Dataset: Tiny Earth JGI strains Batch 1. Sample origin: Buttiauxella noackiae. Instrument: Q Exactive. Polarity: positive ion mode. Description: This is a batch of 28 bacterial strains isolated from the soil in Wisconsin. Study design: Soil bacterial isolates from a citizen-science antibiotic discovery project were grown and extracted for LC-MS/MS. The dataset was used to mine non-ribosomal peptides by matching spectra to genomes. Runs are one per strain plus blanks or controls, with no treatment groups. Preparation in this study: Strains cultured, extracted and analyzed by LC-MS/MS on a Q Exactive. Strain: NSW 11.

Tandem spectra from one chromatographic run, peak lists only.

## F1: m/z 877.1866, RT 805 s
70.067 [999] / 71.071 [45] / 72.083 [129] / 84.047 [74] / 86.099 [190] / 98.062 [57] / 101.073 [62] / 115.089 [52] / 120.084 [167] / 126.058 [62] / 167.121 [31] / 169.137 [72] / 173.132 [32] / 183.117 [35] / 183.153 [55] / 195.117 [52] / 197.133 [77] / 199.112 [131] / 211.148 [35] / 217.138 [89] / 226.123 [119] / 227.107 [196] / 229.123 [67] / 229.159 [33] / 230.118 [38] / 245.118 [80] / 245.133 [71] / 296.203 [29] / 340.168 [71] / 342.188 [53] / 344.188 [246] / 345.192 [40] / 453.254 [33] / 455.274 [29] / 473.284 [51] / 583.335 [57]

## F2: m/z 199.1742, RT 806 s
55.056 [136] / 57.072 [876] / 67.056 [181] / 69.072 [297] / 70.067 [263] / 72.083 [156] / 81.072 [319] / 83.088 [406] / 85.031 [132] / 88.078 [426] / 95.051 [896] / 95.088 [404] / 97.104 [143] / 98.978 [429] / 105.072 [127] / 106.089 [746] / 107.088 [194] / 109.104 [317] / 116.073 [157] / 116.988 [136] / 119.088 [128] / 121.104 [199] / 123.083 [197] / 123.119 [168] / 135.120 [173] / 137.099 [132] / 141.073 [231] / 149.063 [232] / 149.099 [139] / 161.099 [999] / 167.074 [725] / 171.141 [145] / 179.074 [221] / 183.120 [312] / 197.121 [267] / 199.173 [135]

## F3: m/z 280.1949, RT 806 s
55.056 [92] / 57.072 [999] / 67.056 [106] / 69.047 [99] / 69.072 [158] / 70.067 [496] / 71.088 [102] / 72.083 [294] / 81.072 [176] / 83.088 [131] / 85.031 [118] / 86.099 [200] / 88.078 [378] / 93.072 [86] / 95.088 [230] / 97.067 [93] / 106.089 [577] / 107.088 [144] / 109.104 [172] / 111.047 [108] / 116.074 [154] / 121.104 [125] / 123.083 [79] / 149.100 [141] / 161.100 [304] / 171.142 [81] / 179.074 [87] / 191.111 [78] / 199.174 [81] / 209.122 [184] / 221.122 [323] / 229.161 [153] / 237.117 [197] / 245.119 [135] / 275.170 [140] / 277.186 [88]

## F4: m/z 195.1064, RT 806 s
55.056 [72] / 57.072 [464] / 67.056 [89] / 69.072 [159] / 70.067 [132] / 72.083 [77] / 81.072 [166] / 83.088 [219] / 88.078 [188] / 91.057 [102] / 95.052 [514] / 95.088 [222] / 97.104 [72] / 98.978 [542] / 105.072 [87] / 106.089 [328] / 107.088 [109] / 109.104 [183] / 111.047 [78] / 116.073 [90] / 116.989 [190] / 119.052 [86] / 119.088 [73] / 121.104 [125] / 123.083 [111] / 123.120 [85] / 133.068 [74] / 133.104 [70] / 135.120 [81] / 149.063 [130] / 161.099 [999] / 162.103 [140] / 167.074 [415] / 171.141 [68] / 179.074 [130] / 183.121 [83]

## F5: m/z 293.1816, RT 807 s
57.072 [999] / 67.056 [102] / 69.047 [114] / 69.072 [152] / 70.067 [542] / 72.083 [343] / 81.072 [187] / 83.088 [138] / 85.031 [109] / 86.099 [251] / 88.078 [299] / 93.072 [97] / 95.088 [221] / 98.978 [100] / 106.089 [375] / 107.088 [131] / 109.104 [161] / 111.047 [112] / 116.073 [173] / 121.104 [130] / 135.120 [96] / 149.099 [146] / 161.100 [449] / 171.142 [104] / 179.074 [136] / 203.111 [103] / 209.122 [245] / 221.122 [478] / 229.160 [211] / 230.118 [114] / 237.117 [264] / 245.118 [199] / 275.170 [156] / 277.185 [134] / 279.201 [169] / 293.181 [160]

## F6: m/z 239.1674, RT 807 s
55.056 [90] / 57.072 [733] / 67.056 [108] / 69.047 [84] / 69.072 [159] / 70.067 [268] / 72.083 [166] / 81.072 [189] / 83.088 [182] / 85.031 [90] / 86.099 [124] / 88.078 [246] / 93.072 [85] / 95.088 [239] / 97.067 [93] / 106.089 [392] / 107.088 [128] / 109.104 [172] / 111.047 [108] / 116.073 [116] / 121.104 [120] / 135.120 [83] / 149.099 [85] / 161.100 [999] / 162.103 [117] / 179.074 [257] / 203.111 [221] / 209.122 [162] / 217.127 [97] / 221.122 [750] / 222.125 [99] / 225.048 [305] / 229.159 [120] / 237.084 [99] / 237.117 [241] / 239.167 [135]

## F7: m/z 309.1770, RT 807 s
57.072 [999] / 67.056 [99] / 69.047 [117] / 69.072 [159] / 70.067 [608] / 72.083 [379] / 81.072 [179] / 83.088 [134] / 85.031 [123] / 86.099 [296] / 93.072 [97] / 95.088 [206] / 97.067 [103] / 98.978 [118] / 107.088 [144] / 109.104 [161] / 111.047 [115] / 116.073 [200] / 121.104 [125] / 149.099 [145] / 161.100 [511] / 171.142 [120] / 175.116 [93] / 179.074 [157] / 191.111 [91] / 209.122 [267] / 221.122 [427] / 227.108 [105] / 229.160 [270] / 230.118 [151] / 237.117 [260] / 245.119 [256] / 275.170 [150] / 277.186 [129] / 279.201 [174] / 293.181 [149]

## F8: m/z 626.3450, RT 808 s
57.072 [38] / 70.067 [999] / 71.071 [42] / 72.083 [269] / 83.052 [47] / 84.047 [58] / 86.099 [284] / 101.074 [62] / 110.074 [57] / 116.073 [59] / 120.084 [135] / 126.058 [33] / 136.079 [44] / 169.137 [49] / 183.153 [69] / 195.117 [31] / 197.133 [61] / 199.112 [83] / 211.149 [49] / 215.144 [42] / 217.138 [52] / 226.123 [76] / 227.108 [191] / 229.123 [42] / 229.160 [113] / 230.118 [80] / 244.134 [60] / 245.118 [180] / 245.134 [46] / 340.169 [42] / 342.189 [47] / 344.189 [397] / 345.192 [65] / 360.199 [31] / 473.285 [85] / 583.335 [65]

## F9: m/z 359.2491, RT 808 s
55.056 [80] / 57.072 [367] / 69.047 [131] / 69.072 [108] / 70.067 [999] / 72.083 [522] / 81.072 [119] / 83.052 [102] / 83.088 [89] / 86.099 [414] / 89.062 [93] / 95.088 [132] / 97.067 [88] / 98.978 [137] / 101.062 [106] / 107.088 [79] / 109.104 [101] / 111.047 [78] / 116.074 [250] / 118.089 [81] / 120.084 [124] / 121.104 [77] / 123.084 [75] / 171.142 [153] / 183.153 [75] / 209.122 [168] / 215.144 [78] / 227.108 [160] / 229.160 [337] / 230.119 [192] / 237.117 [127] / 244.135 [124] / 245.119 [373] / 317.179 [138] / 344.189 [836] / 345.193 [129]

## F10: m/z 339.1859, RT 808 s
55.056 [116] / 57.072 [642] / 67.056 [95] / 69.047 [150] / 69.072 [155] / 70.067 [999] / 72.083 [582] / 81.072 [170] / 83.052 [115] / 83.088 [148] / 85.031 [115] / 86.099 [425] / 89.062 [98] / 93.072 [99] / 95.088 [178] / 97.067 [118] / 98.978 [154] / 101.062 [129] / 107.088 [122] / 109.104 [146] / 111.047 [118] / 116.074 [273] / 118.089 [97] / 120.084 [138] / 121.104 [116] / 161.100 [156] / 171.142 [165] / 209.122 [418] / 221.122 [232] / 227.108 [187] / 229.160 [361] / 230.119 [213] / 237.117 [340] / 244.135 [138] / 245.119 [424] / 317.179 [245]

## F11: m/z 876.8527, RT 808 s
70.067 [999] / 71.071 [41] / 72.083 [132] / 74.062 [27] / 84.047 [76] / 86.099 [199] / 98.063 [52] / 101.073 [58] / 110.074 [31] / 115.089 [52] / 120.084 [156] / 126.058 [57] / 167.121 [30] / 169.137 [70] / 173.132 [30] / 183.117 [31] / 183.153 [58] / 195.117 [48] / 197.133 [77] / 199.112 [128] / 211.149 [35] / 217.138 [79] / 226.123 [114] / 227.107 [183] / 229.123 [65] / 229.159 [42] / 230.118 [39] / 245.118 [88] / 245.133 [70] / 296.203 [29] / 340.168 [66] / 342.188 [47] / 344.188 [192] / 345.192 [31] / 473.284 [31] / 583.335 [47]

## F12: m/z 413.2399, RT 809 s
55.056 [53] / 57.072 [141] / 69.047 [81] / 70.067 [999] / 72.083 [386] / 83.052 [104] / 86.099 [386] / 89.062 [82] / 95.088 [56] / 97.067 [49] / 101.062 [91] / 101.074 [52] / 105.073 [51] / 110.074 [58] / 116.074 [179] / 118.089 [61] / 120.084 [131] / 133.089 [57] / 136.079 [65] / 171.142 [126] / 183.153 [90] / 199.112 [50] / 211.149 [86] / 215.144 [78] / 226.124 [50] / 227.108 [224] / 229.160 [311] / 230.119 [178] / 244.135 [127] / 245.119 [367] / 326.214 [49] / 342.189 [60] / 344.189 [876] / 345.192 [140] / 360.199 [73] / 383.237 [51]

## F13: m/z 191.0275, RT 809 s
55.056 [33] / 57.072 [180] / 67.056 [37] / 69.072 [74] / 70.067 [49] / 81.072 [71] / 83.088 [77] / 91.057 [66] / 93.072 [33] / 95.051 [169] / 95.088 [90] / 98.978 [278] / 105.072 [50] / 107.088 [41] / 109.104 [70] / 111.047 [53] / 116.073 [36] / 116.988 [52] / 119.052 [78] / 119.088 [34] / 121.104 [50] / 123.083 [39] / 123.119 [34] / 133.068 [50] / 133.104 [36] / 135.120 [37] / 137.062 [36] / 143.088 [45] / 149.063 [47] / 161.099 [999] / 161.135 [32] / 162.103 [161] / 167.074 [135] / 171.141 [41] / 172.173 [34] / 179.074 [107]

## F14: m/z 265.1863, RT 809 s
57.072 [825] / 67.056 [92] / 69.047 [86] / 69.072 [141] / 70.067 [283] / 72.083 [171] / 81.072 [169] / 83.088 [126] / 85.031 [82] / 86.099 [132] / 93.072 [89] / 95.088 [205] / 97.067 [94] / 101.062 [89] / 107.088 [110] / 109.104 [160] / 111.047 [185] / 116.073 [135] / 121.104 [116] / 135.120 [101] / 161.100 [717] / 162.103 [107] / 171.142 [100] / 179.074 [210] / 203.111 [238] / 209.122 [277] / 221.122 [999] / 222.125 [137] / 225.048 [236] / 229.159 [151] / 233.122 [154] / 235.138 [106] / 237.117 [356] / 239.167 [117] / 245.118 [123] / 265.185 [91]

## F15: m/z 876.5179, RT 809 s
70.067 [999] / 71.071 [43] / 72.083 [145] / 84.047 [71] / 86.099 [219] / 98.063 [48] / 101.074 [59] / 110.074 [37] / 115.089 [45] / 120.084 [152] / 126.058 [57] / 155.085 [32] / 169.137 [68] / 183.153 [68] / 195.117 [52] / 197.133 [76] / 199.112 [109] / 211.149 [40] / 215.144 [29] / 217.138 [86] / 226.123 [101] / 227.107 [170] / 229.123 [58] / 229.159 [66] / 230.118 [53] / 244.134 [38] / 245.118 [132] / 245.134 [74] / 296.203 [30] / 340.169 [63] / 342.188 [52] / 344.189 [233] / 345.192 [39] / 455.275 [29] / 473.284 [43] / 583.336 [58]

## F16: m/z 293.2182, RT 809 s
57.072 [999] / 67.056 [91] / 69.047 [89] / 69.072 [131] / 70.067 [379] / 72.083 [253] / 81.072 [162] / 83.088 [119] / 85.031 [83] / 86.099 [179] / 93.072 [85] / 95.088 [191] / 97.067 [103] / 101.062 [105] / 107.088 [99] / 109.104 [144] / 111.047 [144] / 116.073 [151] / 121.104 [101] / 135.120 [89] / 161.100 [835] / 162.103 [94] / 171.142 [110] / 179.074 [262] / 203.111 [191] / 209.122 [230] / 221.122 [790] / 222.125 [106] / 229.159 [177] / 230.118 [95] / 233.122 [116] / 235.138 [102] / 237.117 [258] / 245.118 [152] / 265.185 [86] / 277.185 [167]

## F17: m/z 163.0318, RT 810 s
55.056 [22] / 57.072 [103] / 67.056 [25] / 69.072 [72] / 70.067 [23] / 71.088 [20] / 81.072 [56] / 83.088 [52] / 91.057 [32] / 93.072 [27] / 95.051 [85] / 95.088 [63] / 97.067 [21] / 98.978 [360] / 101.011 [22] / 105.072 [30] / 107.088 [30] / 109.104 [52] / 111.047 [33] / 111.119 [20] / 116.988 [44] / 119.052 [42] / 119.088 [21] / 121.104 [29] / 123.083 [23] / 133.068 [25] / 133.104 [20] / 135.120 [23] / 143.088 [33] / 149.026 [24] / 149.063 [26] / 161.099 [999] / 161.135 [23]

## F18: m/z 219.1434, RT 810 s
57.072 [343] / 67.056 [44] / 69.072 [77] / 70.067 [86] / 71.088 [40] / 72.083 [49] / 81.072 [89] / 83.088 [73] / 86.099 [43] / 93.072 [43] / 95.051 [116] / 95.088 [114] / 97.067 [45] / 98.978 [86] / 105.072 [43] / 107.088 [61] / 109.104 [89] / 111.047 [90] / 116.073 [54] / 119.088 [41] / 121.104 [61] / 123.083 [48] / 123.119 [42] / 133.068 [48] / 135.120 [54] / 149.063 [47] / 161.099 [999] / 161.135 [41] / 162.103 [116] / 167.074 [117] / 171.141 [51] / 179.074 [231] / 203.111 [320] / 204.114 [47] / 209.121 [66] / 219.142 [47]

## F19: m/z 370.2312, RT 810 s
57.072 [242] / 69.047 [132] / 69.072 [103] / 70.067 [999] / 72.083 [434] / 81.072 [103] / 83.052 [109] / 86.099 [429] / 89.062 [99] / 95.088 [123] / 97.067 [93] / 98.978 [103] / 101.062 [162] / 105.073 [79] / 109.104 [97] / 116.074 [270] / 118.089 [78] / 120.084 [139] / 121.104 [79] / 136.079 [94] / 171.142 [185] / 183.154 [104] / 211.149 [117] / 215.144 [93] / 227.108 [187] / 229.160 [415] / 230.119 [247] / 233.122 [97] / 244.135 [159] / 245.119 [473] / 317.179 [315] / 326.214 [95] / 333.145 [115] / 344.189 [936] / 345.193 [155] / 360.200 [87]

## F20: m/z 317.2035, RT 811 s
55.056 [82] / 57.072 [999] / 69.047 [104] / 69.072 [128] / 70.067 [518] / 72.083 [288] / 81.072 [150] / 83.052 [86] / 83.088 [102] / 86.099 [225] / 93.072 [88] / 95.088 [172] / 97.067 [89] / 98.978 [84] / 101.062 [112] / 107.088 [104] / 109.104 [122] / 111.047 [143] / 116.073 [184] / 121.104 [100] / 135.120 [86] / 161.100 [823] / 162.103 [96] / 171.142 [128] / 175.116 [103] / 179.074 [259] / 203.111 [126] / 209.122 [119] / 221.122 [495] / 229.160 [213] / 230.118 [120] / 233.122 [141] / 235.138 [113] / 237.117 [122] / 245.119 [200] / 277.186 [116]

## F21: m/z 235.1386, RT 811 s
57.072 [421] / 67.056 [47] / 69.072 [76] / 70.067 [100] / 72.083 [60] / 81.072 [93] / 83.088 [65] / 86.099 [49] / 95.052 [65] / 95.088 [123] / 97.067 [51] / 101.062 [52] / 105.072 [49] / 107.088 [63] / 109.104 [90] / 111.047 [126] / 116.073 [60] / 119.088 [45] / 121.104 [64] / 133.068 [46] / 135.120 [63] / 153.131 [46] / 161.099 [999] / 161.136 [46] / 162.103 [119] / 171.141 [59] / 179.074 [256] / 203.111 [278] / 209.121 [59] / 219.142 [46] / 221.122 [778] / 222.125 [113] / 225.047 [108] / 229.159 [52] / 233.122 [91] / 235.137 [47]

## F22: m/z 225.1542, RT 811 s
55.056 [46] / 57.072 [422] / 67.056 [52] / 69.072 [87] / 70.067 [100] / 72.083 [56] / 81.072 [108] / 83.088 [77] / 93.072 [53] / 95.052 [119] / 95.088 [134] / 97.067 [53] / 98.978 [92] / 101.062 [49] / 105.072 [52] / 107.088 [75] / 109.104 [105] / 111.047 [140] / 116.073 [60] / 119.088 [52] / 121.104 [73] / 123.083 [56] / 133.068 [55] / 135.120 [69] / 153.131 [52] / 161.099 [999] / 161.136 [55] / 162.103 [114] / 167.074 [91] / 171.141 [60] / 179.074 [235] / 201.168 [53] / 203.111 [320] / 209.121 [57] / 221.122 [810] / 222.125 [110]

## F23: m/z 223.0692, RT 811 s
57.072 [485] / 67.056 [65] / 69.072 [116] / 70.067 [126] / 72.083 [82] / 81.072 [133] / 83.088 [89] / 85.067 [58] / 86.099 [61] / 93.072 [67] / 95.052 [155] / 95.088 [167] / 97.067 [72] / 98.978 [91] / 101.062 [70] / 105.072 [66] / 107.088 [90] / 109.104 [129] / 111.047 [195] / 116.073 [82] / 119.088 [68] / 121.104 [91] / 123.083 [67] / 129.057 [58] / 135.120 [86] / 153.131 [66] / 161.099 [999] / 161.136 [70] / 162.103 [121] / 167.074 [120] / 171.142 [86] / 179.074 [232] / 201.168 [71] / 203.111 [329] / 209.121 [65] / 221.122 [811]

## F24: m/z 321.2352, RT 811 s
57.072 [999] / 67.056 [106] / 69.047 [137] / 69.072 [167] / 70.067 [622] / 72.083 [362] / 81.072 [185] / 83.052 [108] / 83.088 [114] / 86.099 [291] / 93.072 [105] / 95.088 [187] / 97.067 [127] / 98.978 [107] / 101.062 [159] / 107.088 [106] / 109.104 [156] / 111.047 [224] / 116.073 [213] / 121.104 [114] / 135.120 [104] / 161.100 [626] / 171.142 [169] / 175.116 [97] / 179.074 [201] / 203.111 [107] / 209.122 [121] / 221.122 [389] / 229.160 [257] / 230.118 [139] / 233.122 [171] / 237.117 [139] / 244.135 [100] / 245.119 [250] / 277.186 [111] / 317.179 [223]

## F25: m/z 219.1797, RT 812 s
57.072 [556] / 67.056 [81] / 69.072 [146] / 70.067 [142] / 71.088 [74] / 72.083 [84] / 81.072 [163] / 83.088 [110] / 86.099 [69] / 93.072 [76] / 95.052 [186] / 95.088 [204] / 97.067 [78] / 98.978 [124] / 101.062 [82] / 105.072 [75] / 107.088 [100] / 109.104 [148] / 111.047 [251] / 116.073 [93] / 119.088 [83] / 121.104 [109] / 123.083 [81] / 123.120 [69] / 135.120 [108] / 145.104 [82] / 153.131 [94] / 159.120 [68] / 161.099 [999] / 161.136 [93] / 162.103 [115] / 167.074 [163] / 171.141 [110] / 179.074 [222] / 201.168 [103] / 203.111 [319]

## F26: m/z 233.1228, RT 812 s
57.072 [703] / 67.056 [89] / 69.072 [157] / 70.067 [178] / 72.083 [116] / 81.072 [176] / 83.088 [123] / 86.099 [84] / 93.072 [92] / 95.052 [139] / 95.088 [220] / 97.067 [91] / 98.978 [85] / 101.062 [111] / 105.072 [84] / 107.088 [112] / 109.104 [154] / 111.047 [301] / 116.073 [108] / 119.088 [85] / 121.104 [107] / 123.083 [79] / 135.120 [114] / 153.131 [98] / 161.100 [999] / 161.136 [95] / 162.103 [115] / 171.142 [118] / 179.074 [224] / 201.168 [83] / 203.111 [292] / 221.122 [796] / 222.125 [106] / 223.101 [85] / 225.048 [152] / 233.122 [125]

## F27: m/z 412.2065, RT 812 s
57.072 [151] / 69.047 [106] / 69.072 [54] / 70.067 [999] / 72.083 [418] / 83.052 [110] / 86.099 [401] / 89.062 [91] / 95.088 [69] / 97.067 [66] / 101.062 [128] / 105.073 [53] / 110.074 [57] / 116.074 [219] / 118.089 [59] / 119.088 [59] / 120.084 [135] / 133.089 [61] / 136.079 [81] / 171.142 [158] / 183.154 [109] / 211.149 [137] / 215.144 [81] / 227.108 [200] / 229.160 [346] / 230.119 [193] / 233.122 [84] / 244.135 [148] / 245.119 [383] / 301.136 [67] / 319.109 [71] / 326.215 [81] / 344.189 [802] / 345.193 [128] / 360.200 [73] / 383.237 [54]

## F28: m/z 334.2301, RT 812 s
57.072 [646] / 69.047 [174] / 69.072 [201] / 70.067 [999] / 72.083 [569] / 81.072 [220] / 83.052 [149] / 83.088 [148] / 85.031 [130] / 86.099 [459] / 95.088 [237] / 97.067 [167] / 98.978 [156] / 101.062 [243] / 107.088 [142] / 109.104 [181] / 111.047 [209] / 116.074 [314] / 119.089 [141] / 120.084 [144] / 121.104 [154] / 135.120 [134] / 161.100 [133] / 167.023 [125] / 171.142 [243] / 209.122 [180] / 221.122 [221] / 227.108 [198] / 229.160 [434] / 230.119 [254] / 233.122 [261] / 237.118 [217] / 237.139 [132] / 244.135 [186] / 245.119 [467] / 317.179 [211]

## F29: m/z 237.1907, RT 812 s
57.072 [975] / 67.056 [145] / 69.072 [242] / 70.067 [304] / 72.083 [201] / 81.072 [297] / 83.088 [192] / 86.099 [148] / 93.072 [149] / 95.088 [345] / 97.067 [147] / 101.062 [167] / 105.072 [143] / 107.088 [183] / 109.104 [225] / 111.047 [430] / 116.073 [153] / 119.088 [139] / 121.104 [168] / 135.120 [185] / 145.104 [165] / 153.131 [153] / 159.120 [137] / 161.100 [910] / 161.136 [194] / 165.058 [155] / 171.142 [207] / 179.074 [226] / 193.126 [138] / 201.168 [181] / 203.111 [235] / 221.122 [999] / 223.101 [181] / 225.048 [290] / 229.159 [143] / 233.122 [265]

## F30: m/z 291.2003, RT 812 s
55.056 [110] / 57.072 [999] / 67.056 [135] / 69.047 [130] / 69.072 [204] / 70.067 [507] / 72.083 [351] / 81.072 [242] / 83.088 [148] / 85.031 [117] / 86.099 [249] / 93.072 [125] / 95.088 [278] / 97.067 [146] / 101.062 [187] / 105.073 [101] / 107.088 [161] / 109.104 [210] / 111.047 [360] / 116.074 [226] / 119.088 [134] / 121.104 [149] / 123.083 [110] / 133.104 [108] / 135.120 [157] / 161.100 [311] / 171.142 [182] / 209.122 [142] / 221.122 [500] / 229.160 [196] / 230.119 [110] / 233.122 [253] / 237.117 [176] / 245.119 [165] / 265.185 [147] / 277.186 [181]

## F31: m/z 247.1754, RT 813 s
57.072 [999] / 67.056 [139] / 69.047 [120] / 69.072 [215] / 70.067 [321] / 72.083 [205] / 81.072 [272] / 83.088 [179] / 85.067 [116] / 86.099 [153] / 93.072 [140] / 95.088 [331] / 97.067 [134] / 101.062 [149] / 105.073 [136] / 107.088 [162] / 109.104 [230] / 111.047 [380] / 116.073 [155] / 119.088 [127] / 121.104 [154] / 133.104 [124] / 135.120 [158] / 137.063 [165] / 153.131 [115] / 161.100 [496] / 161.136 [162] / 165.058 [174] / 171.142 [151] / 179.074 [138] / 193.127 [134] / 221.122 [715] / 223.101 [142] / 225.048 [186] / 233.122 [208] / 237.117 [140]

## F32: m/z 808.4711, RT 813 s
70.067 [999] / 71.071 [44] / 72.083 [201] / 74.062 [27] / 84.047 [70] / 86.099 [263] / 98.063 [37] / 101.074 [63] / 110.074 [39] / 115.089 [37] / 116.073 [29] / 120.084 [139] / 126.058 [45] / 136.079 [29] / 169.137 [58] / 183.153 [61] / 195.117 [39] / 197.133 [62] / 199.112 [97] / 211.149 [35] / 215.144 [30] / 217.138 [64] / 226.124 [75] / 227.108 [167] / 229.123 [47] / 229.160 [65] / 230.118 [50] / 244.134 [45] / 245.118 [128] / 245.134 [54] / 296.203 [27] / 340.169 [42] / 342.189 [42] / 344.189 [223] / 345.192 [36] / 583.336 [48]

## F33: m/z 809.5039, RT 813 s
70.067 [999] / 71.071 [42] / 72.083 [199] / 74.062 [27] / 84.047 [71] / 84.083 [26] / 86.099 [250] / 98.063 [37] / 101.074 [58] / 110.074 [36] / 115.090 [37] / 116.074 [28] / 120.084 [123] / 126.058 [40] / 136.079 [27] / 155.085 [23] / 169.137 [51] / 183.153 [50] / 195.117 [29] / 197.133 [49] / 199.112 [71] / 211.149 [26] / 217.138 [49] / 226.124 [53] / 227.108 [121] / 229.124 [34] / 229.160 [45] / 230.118 [35] / 244.135 [31] / 245.119 [90] / 245.134 [40] / 340.169 [27] / 342.189 [28] / 344.189 [145] / 345.192 [22] / 583.335 [31]

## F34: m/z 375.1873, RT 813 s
57.072 [242] / 69.047 [136] / 69.072 [94] / 70.067 [994] / 72.083 [480] / 81.072 [105] / 83.052 [125] / 86.099 [434] / 89.062 [100] / 95.088 [123] / 97.067 [98] / 98.978 [96] / 101.062 [153] / 105.073 [82] / 109.104 [84] / 116.074 [247] / 119.089 [82] / 120.084 [142] / 121.104 [81] / 136.079 [88] / 171.142 [193] / 183.153 [91] / 211.149 [101] / 215.144 [91] / 227.108 [210] / 229.160 [382] / 230.119 [246] / 233.122 [156] / 237.118 [84] / 244.135 [173] / 245.119 [424] / 319.109 [101] / 344.189 [999] / 345.193 [165] / 349.206 [89] / 360.200 [84]

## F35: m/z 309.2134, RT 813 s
57.072 [999] / 67.056 [137] / 69.047 [137] / 69.072 [179] / 70.067 [646] / 72.083 [423] / 81.072 [231] / 83.088 [155] / 85.031 [188] / 86.099 [313] / 95.088 [257] / 97.067 [138] / 101.062 [152] / 107.088 [144] / 109.104 [195] / 111.047 [178] / 116.073 [240] / 119.088 [147] / 121.104 [148] / 133.104 [123] / 135.120 [125] / 137.063 [123] / 161.100 [159] / 165.058 [244] / 171.142 [206] / 193.127 [176] / 209.122 [152] / 221.122 [728] / 229.159 [292] / 230.118 [176] / 233.122 [332] / 237.117 [183] / 245.118 [267] / 259.173 [123] / 265.185 [189] / 277.186 [315]

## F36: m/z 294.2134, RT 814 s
57.072 [999] / 67.056 [146] / 69.047 [133] / 69.072 [190] / 70.067 [512] / 72.083 [369] / 81.072 [238] / 83.088 [164] / 85.031 [189] / 86.099 [254] / 95.088 [271] / 97.067 [136] / 101.062 [150] / 107.088 [152] / 109.104 [197] / 111.047 [171] / 115.042 [118] / 116.073 [207] / 119.088 [139] / 121.104 [145] / 135.120 [123] / 161.100 [140] / 165.058 [250] / 171.142 [179] / 175.116 [115] / 193.127 [150] / 209.122 [121] / 221.122 [667] / 229.160 [206] / 230.119 [117] / 233.122 [254] / 237.117 [144] / 245.119 [175] / 259.173 [133] / 265.185 [150] / 277.186 [328]

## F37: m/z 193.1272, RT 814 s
57.072 [805] / 67.056 [173] / 69.072 [308] / 70.067 [184] / 71.088 [133] / 81.072 [352] / 83.088 [229] / 85.031 [146] / 85.067 [156] / 93.072 [188] / 95.052 [549] / 95.088 [440] / 98.978 [999] / 105.072 [309] / 107.088 [256] / 109.104 [314] / 111.047 [196] / 116.073 [152] / 116.989 [266] / 119.088 [259] / 121.104 [242] / 123.083 [157] / 123.120 [131] / 133.104 [185] / 135.120 [145] / 137.063 [266] / 145.104 [275] / 147.083 [131] / 149.063 [145] / 159.120 [205] / 161.099 [503] / 161.136 [424] / 165.058 [429] / 167.074 [424] / 171.142 [156] / 193.126 [350]

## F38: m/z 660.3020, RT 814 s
57.072 [37] / 58.963 [32] / 70.067 [999] / 71.071 [42] / 72.083 [277] / 83.052 [49] / 84.047 [65] / 84.083 [32] / 86.099 [298] / 101.074 [65] / 110.074 [51] / 116.074 [55] / 120.084 [128] / 136.079 [45] / 169.137 [50] / 183.153 [80] / 195.117 [33] / 197.133 [57] / 199.112 [88] / 211.149 [49] / 215.144 [36] / 217.138 [53] / 226.124 [67] / 227.108 [203] / 229.123 [45] / 229.160 [111] / 230.118 [77] / 244.135 [61] / 245.119 [175] / 245.134 [44] / 340.169 [38] / 342.189 [45] / 344.189 [341] / 345.192 [54] / 360.199 [34] / 583.336 [69]

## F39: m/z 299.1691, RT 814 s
57.072 [999] / 67.056 [129] / 69.047 [112] / 69.072 [163] / 70.067 [483] / 72.083 [336] / 81.072 [232] / 83.088 [163] / 85.031 [231] / 86.099 [251] / 93.072 [115] / 95.088 [248] / 97.067 [114] / 101.062 [119] / 107.088 [133] / 109.104 [170] / 115.042 [143] / 116.073 [180] / 119.088 [137] / 121.104 [139] / 133.104 [118] / 137.063 [130] / 165.058 [292] / 171.142 [178] / 175.116 [123] / 193.127 [188] / 221.122 [878] / 222.125 [135] / 229.159 [210] / 230.118 [128] / 233.122 [138] / 237.117 [118] / 245.118 [169] / 259.173 [131] / 265.185 [127] / 277.186 [397]

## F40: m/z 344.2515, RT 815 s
57.072 [633] / 69.047 [175] / 69.072 [162] / 70.067 [999] / 72.083 [628] / 81.072 [214] / 83.052 [137] / 83.088 [156] / 85.031 [254] / 86.099 [457] / 95.088 [220] / 97.067 [127] / 98.978 [110] / 101.062 [161] / 105.073 [119] / 107.088 [127] / 109.104 [157] / 115.042 [163] / 116.074 [275] / 119.089 [176] / 120.084 [140] / 121.104 [148] / 133.104 [131] / 149.100 [109] / 167.023 [117] / 171.142 [232] / 185.034 [116] / 221.122 [215] / 227.108 [195] / 229.160 [377] / 230.119 [219] / 237.118 [112] / 237.139 [118] / 244.135 [166] / 245.119 [387] / 299.168 [112]
